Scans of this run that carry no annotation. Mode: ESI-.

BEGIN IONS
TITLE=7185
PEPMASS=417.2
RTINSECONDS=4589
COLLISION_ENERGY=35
353.3 100
371.3 53
399.2 34
243.2 28
383.2 14
362.9 14
408.1 13
394.6 10
373.1 10
361.3 10
END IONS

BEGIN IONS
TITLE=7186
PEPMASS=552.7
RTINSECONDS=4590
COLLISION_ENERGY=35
456.4 100
221.9 95
516.3 59
457.3 41
455.7 33
203.9 18
506.3 16
507.5 13
514.3 11
534.3 11
END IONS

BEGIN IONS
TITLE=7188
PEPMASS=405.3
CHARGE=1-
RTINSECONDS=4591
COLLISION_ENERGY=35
359.3 100
341.3 28
387.3 12
389.3 1
361.4 1
END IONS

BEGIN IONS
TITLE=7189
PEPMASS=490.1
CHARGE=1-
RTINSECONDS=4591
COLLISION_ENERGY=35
454.3 100
444.3 5
443.3 3
452.2 2
473.4 1
END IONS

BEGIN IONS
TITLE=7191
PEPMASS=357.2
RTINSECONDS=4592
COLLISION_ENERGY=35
339.3 100
341.3 11
323.3 7
257.1 6
299.3 4
269.3 4
313.3 4
285.1 4
243.2 3
215.0 2
END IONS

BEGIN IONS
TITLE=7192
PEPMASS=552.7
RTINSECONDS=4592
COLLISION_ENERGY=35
456.4 100
221.9 70
454.3 20
514.4 15
534.4 15
455.4 14
506.5 13
516.2 12
203.8 11
507.3 9
END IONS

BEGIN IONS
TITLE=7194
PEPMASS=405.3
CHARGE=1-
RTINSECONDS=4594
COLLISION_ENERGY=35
359.3 100
341.3 29
387.4 14
136.7 2
361.3 1
END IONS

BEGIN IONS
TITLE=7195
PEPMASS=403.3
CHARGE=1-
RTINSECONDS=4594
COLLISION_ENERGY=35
357.3 100
339.3 87
385.5 24
384.8 16
366.9 7
394.7 7
359.0 6
387.5 4
229.1 4
276.7 3
END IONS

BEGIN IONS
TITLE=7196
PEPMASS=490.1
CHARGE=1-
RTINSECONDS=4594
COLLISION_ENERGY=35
454.2 100
444.1 5
452.1 3
472.3 2
473.2 2
466.5 2
200.8 2
END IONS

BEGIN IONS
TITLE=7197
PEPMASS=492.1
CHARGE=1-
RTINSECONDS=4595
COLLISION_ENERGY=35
456.4 100
454.2 47
455.3 21
445.4 11
446.4 8
430.4 4
474.7 2
464.6 1
401.9 1
429.5 1
END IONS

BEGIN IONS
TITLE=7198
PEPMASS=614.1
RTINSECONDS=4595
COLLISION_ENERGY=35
534.6 100
567.5 94
551.8 58
577.4 54
346.1 44
578.5 36
289.4 34
584.8 33
570.5 32
283.4 30
END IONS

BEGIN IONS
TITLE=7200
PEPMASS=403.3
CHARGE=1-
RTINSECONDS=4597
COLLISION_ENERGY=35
357.2 100
339.4 78
385.3 44
387.4 9
359.2 7
367.2 7
335.2 5
303.5 3
329.3 3
307.0 3
END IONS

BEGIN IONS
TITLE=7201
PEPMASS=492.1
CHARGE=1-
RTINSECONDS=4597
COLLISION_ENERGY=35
456.3 100
454.1 34
455.2 25
445.3 8
446.3 6
473.5 3
255.3 3
418.3 2
474.4 1
419.4 1
END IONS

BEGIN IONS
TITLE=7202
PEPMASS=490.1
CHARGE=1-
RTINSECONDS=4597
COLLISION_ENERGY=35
454.3 100
452.3 4
471.6 3
444.3 2
445.7 2
360.1 1
END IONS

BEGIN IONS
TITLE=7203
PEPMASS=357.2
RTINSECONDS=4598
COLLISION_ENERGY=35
339.3 100
341.3 18
323.3 18
311.2 11
257.2 10
285.3 6
271.3 5
295.2 5
315.3 4
173.0 3
END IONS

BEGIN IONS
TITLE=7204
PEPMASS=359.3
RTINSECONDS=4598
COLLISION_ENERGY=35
341.3 100
343.4 7
323.2 2
303.3 2
325.3 1
END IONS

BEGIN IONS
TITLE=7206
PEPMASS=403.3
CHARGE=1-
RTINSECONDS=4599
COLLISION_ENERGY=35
357.2 100
339.4 74
385.1 30
387.5 5
397.4 3
233.3 3
335.3 3
299.6 2
152.9 2
395.5 2
END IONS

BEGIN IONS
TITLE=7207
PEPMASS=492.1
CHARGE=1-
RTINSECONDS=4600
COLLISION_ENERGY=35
456.2 100
454.2 45
455.3 43
445.5 5
473.5 4
255.2 4
446.3 2
292.9 2
376.6 2
433.3 1
END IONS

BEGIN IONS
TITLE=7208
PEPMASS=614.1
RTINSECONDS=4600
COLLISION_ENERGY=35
595.6 100
567.3 54
570.3 43
437.5 41
596.3 39
507.9 36
569.7 35
609.0 35
551.1 34
423.5 32
END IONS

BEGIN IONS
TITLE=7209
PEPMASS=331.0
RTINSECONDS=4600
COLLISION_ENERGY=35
313.4 100
312.6 14
284.9 12
315.4 4
291.1 3
235.0 3
311.1 3
270.9 2
314.2 2
286.6 2
END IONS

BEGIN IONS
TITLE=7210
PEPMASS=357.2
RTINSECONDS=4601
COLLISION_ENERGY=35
339.3 100
323.4 16
341.4 13
243.2 6
285.4 5
229.0 4
271.3 4
173.2 3
313.2 3
311.0 3
END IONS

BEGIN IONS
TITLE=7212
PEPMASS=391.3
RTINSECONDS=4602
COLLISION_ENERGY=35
345.3 100
327.5 21
373.2 20
337.3 9
347.1 7
329.3 4
364.4 3
305.1 3
374.5 3
341.4 2
END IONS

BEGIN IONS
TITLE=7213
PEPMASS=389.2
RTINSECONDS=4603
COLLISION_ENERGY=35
371.4 100
343.3 22
303.2 11
289.2 10
373.2 10
275.3 10
353.3 8
247.1 8
261.2 6
233.1 6
END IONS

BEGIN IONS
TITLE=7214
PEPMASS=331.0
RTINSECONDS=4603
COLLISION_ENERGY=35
313.2 100
285.1 11
287.1 4
235.0 4
267.5 3
291.1 3
311.0 3
315.4 2
262.9 2
271.2 2
END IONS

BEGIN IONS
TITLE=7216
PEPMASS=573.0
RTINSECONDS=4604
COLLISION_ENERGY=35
529.0 100
526.2 17
554.3 12
554.9 9
535.0 8
527.3 6
564.3 6
230.9 6
443.0 5
482.6 5
END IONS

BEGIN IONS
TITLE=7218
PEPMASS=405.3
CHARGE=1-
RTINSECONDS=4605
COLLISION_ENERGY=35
389.4 100
361.3 36
343.5 22
311.0 7
329.4 6
342.8 4
311.9 3
363.0 2
371.3 2
320.0 1
END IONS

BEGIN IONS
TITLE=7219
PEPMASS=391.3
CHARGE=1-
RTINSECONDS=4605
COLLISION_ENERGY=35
345.2 100
327.5 29
373.4 27
337.3 14
374.3 8
347.2 5
371.1 5
291.0 5
372.6 4
221.2 4
END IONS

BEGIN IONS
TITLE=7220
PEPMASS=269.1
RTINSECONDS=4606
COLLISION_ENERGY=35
251.2 100
207.2 59
225.1 52
233.2 16
129.4 11
241.1 11
99.0 10
163.2 8
253.1 8
184.9 7
END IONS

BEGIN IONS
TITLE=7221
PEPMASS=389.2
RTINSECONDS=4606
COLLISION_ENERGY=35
371.3 100
261.2 11
372.3 10
343.0 9
275.3 9
247.3 7
373.5 6
343.7 5
289.2 5
345.0 5
END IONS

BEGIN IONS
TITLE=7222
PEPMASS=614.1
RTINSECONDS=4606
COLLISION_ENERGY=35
595.4 100
568.1 56
596.1 41
613.8 41
518.2 38
540.4 37
569.3 36
517.3 35
554.4 35
359.1 24
END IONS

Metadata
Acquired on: LTQ-FT (Thermo Fisher Scientific)
Sample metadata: a blank or control run
Data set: LC-MS analysis of parsley
